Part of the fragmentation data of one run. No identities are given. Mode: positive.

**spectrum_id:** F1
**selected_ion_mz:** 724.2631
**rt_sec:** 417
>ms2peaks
433.1158	2%
495.2624	4%
667.1979	5%
669.1984	3%
683.2298	28%
684.2321	14%
685.2310	17%
685.4332	100%
686.2387	3%
686.4372	24%

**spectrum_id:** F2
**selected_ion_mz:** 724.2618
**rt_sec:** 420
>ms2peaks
415.1040	3%
439.1967	5%
495.2657	4%
668.1951	3%
683.2328	23%
684.2324	10%
685.2324	17%
685.4360	100%
686.4412	24%
687.4429	4%

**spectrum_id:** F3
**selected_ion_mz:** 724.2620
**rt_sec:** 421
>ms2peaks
333.0252	3%
495.2655	4%
551.3282	3%
667.1925	6%
668.2177	3%
683.2321	37%
684.2382	8%
685.2286	19%
685.4385	100%
686.4389	42%

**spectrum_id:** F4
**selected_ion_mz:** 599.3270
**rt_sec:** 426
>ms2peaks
203.1785	5%
260.1608	16%
359.3213	8%
506.2884	4%
596.6085	5%
599.3266	100%

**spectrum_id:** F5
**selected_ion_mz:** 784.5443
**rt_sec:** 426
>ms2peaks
122.0977	100%
123.0948	12%
124.0873	13%
439.2015	6%
453.2798	8%
495.2520	10%
551.3228	17%
607.3810	7%
663.4399	9%
686.4277	6%

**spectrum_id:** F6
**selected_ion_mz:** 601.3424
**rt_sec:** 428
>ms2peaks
260.1671	10%
309.1087	5%
366.2060	6%
369.2619	5%
517.3503	7%
529.2634	6%
599.3337	12%
601.3423	100%

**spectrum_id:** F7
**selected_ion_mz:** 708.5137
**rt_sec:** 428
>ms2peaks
383.1429	30%
439.2037	68%
440.2134	20%
495.2654	100%
496.2690	31%
551.3285	92%
552.3232	24%
607.3915	74%
608.3979	32%
663.4528	43%

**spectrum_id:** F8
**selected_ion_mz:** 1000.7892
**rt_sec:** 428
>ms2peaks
338.3396	19%
439.2021	21%
495.2640	100%
496.2672	16%
551.3287	76%
607.3953	67%
608.3973	30%
663.4500	66%
664.4603	42%
683.2145	12%

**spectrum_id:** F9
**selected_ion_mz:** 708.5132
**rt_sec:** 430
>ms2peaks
383.1375	40%
439.1998	51%
440.2035	16%
495.2691	100%
496.2690	38%
551.3299	72%
552.3281	23%
607.3918	64%
608.3981	34%
663.4526	37%

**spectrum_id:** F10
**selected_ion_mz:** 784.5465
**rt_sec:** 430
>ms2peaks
118.0874	3%
122.0953	100%
123.0926	14%
124.0874	12%
221.1877	3%
440.2116	3%
495.2583	7%
496.2700	6%
551.3229	9%
663.4409	3%

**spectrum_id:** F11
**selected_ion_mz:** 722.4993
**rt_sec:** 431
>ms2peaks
383.1354	12%
439.2028	14%
440.2019	7%
495.2673	25%
496.2655	8%
551.3350	15%
607.3911	17%
663.4667	8%
685.4370	100%
686.4467	10%

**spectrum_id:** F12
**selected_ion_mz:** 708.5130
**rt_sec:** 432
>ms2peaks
383.1416	15%
439.2021	29%
495.2650	100%
496.2765	22%
551.3289	57%
552.3336	23%
607.3958	78%
608.3988	30%
663.4598	42%
664.4519	25%

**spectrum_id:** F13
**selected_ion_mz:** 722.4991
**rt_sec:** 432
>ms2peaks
439.2022	25%
495.2617	30%
496.2702	20%
551.3213	22%
552.3319	16%
607.3867	27%
608.4000	15%
663.4523	9%
685.4340	100%
686.4404	15%

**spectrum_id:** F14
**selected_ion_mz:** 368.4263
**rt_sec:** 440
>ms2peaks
284.2970	17%
285.3068	4%
368.4236	100%

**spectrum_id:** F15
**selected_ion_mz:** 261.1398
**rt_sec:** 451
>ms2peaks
146.0527	14%
147.0656	54%
160.8618	11%
175.0626	100%
176.0668	26%
180.0878	12%
186.0471	11%
189.0500	10%

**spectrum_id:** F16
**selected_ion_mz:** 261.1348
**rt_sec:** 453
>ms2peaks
147.0714	18%
175.0608	100%
187.0658	12%
258.2589	14%

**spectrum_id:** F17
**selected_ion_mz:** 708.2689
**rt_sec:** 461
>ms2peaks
383.0797	15%
415.1158	8%
433.1205	8%
461.0704	8%
651.2024	13%
667.2349	100%
667.7734	8%
668.2343	41%
669.2360	38%
670.2394	22%

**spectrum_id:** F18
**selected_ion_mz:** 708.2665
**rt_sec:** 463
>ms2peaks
315.0623	18%
317.0323	12%
377.0557	12%
378.0466	14%
383.0800	13%
652.2137	18%
667.2377	100%
668.2403	55%
669.2438	47%
670.2530	25%

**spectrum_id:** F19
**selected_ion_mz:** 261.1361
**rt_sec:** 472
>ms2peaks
146.0659	12%
147.0638	14%
148.0704	16%
175.0611	100%
187.0573	24%
188.0787	16%
189.0714	16%
207.0954	20%
259.1534	19%

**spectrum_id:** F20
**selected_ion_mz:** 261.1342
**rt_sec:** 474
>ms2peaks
146.0607	55%
147.0819	65%
158.0690	47%
172.0784	56%
175.0611	100%
176.0647	60%
188.0787	60%

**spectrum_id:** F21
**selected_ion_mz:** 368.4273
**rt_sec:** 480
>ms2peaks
209.1003	5%
215.1346	5%
226.1742	4%
284.2998	4%
285.2895	5%
359.2621	10%
366.1940	4%
368.4269	100%

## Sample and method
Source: Pseudomonas aeruginosa
Acquired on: microTOF LC
Genotype: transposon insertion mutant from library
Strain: PA14
Extract: ethyl acetate/methanol
Data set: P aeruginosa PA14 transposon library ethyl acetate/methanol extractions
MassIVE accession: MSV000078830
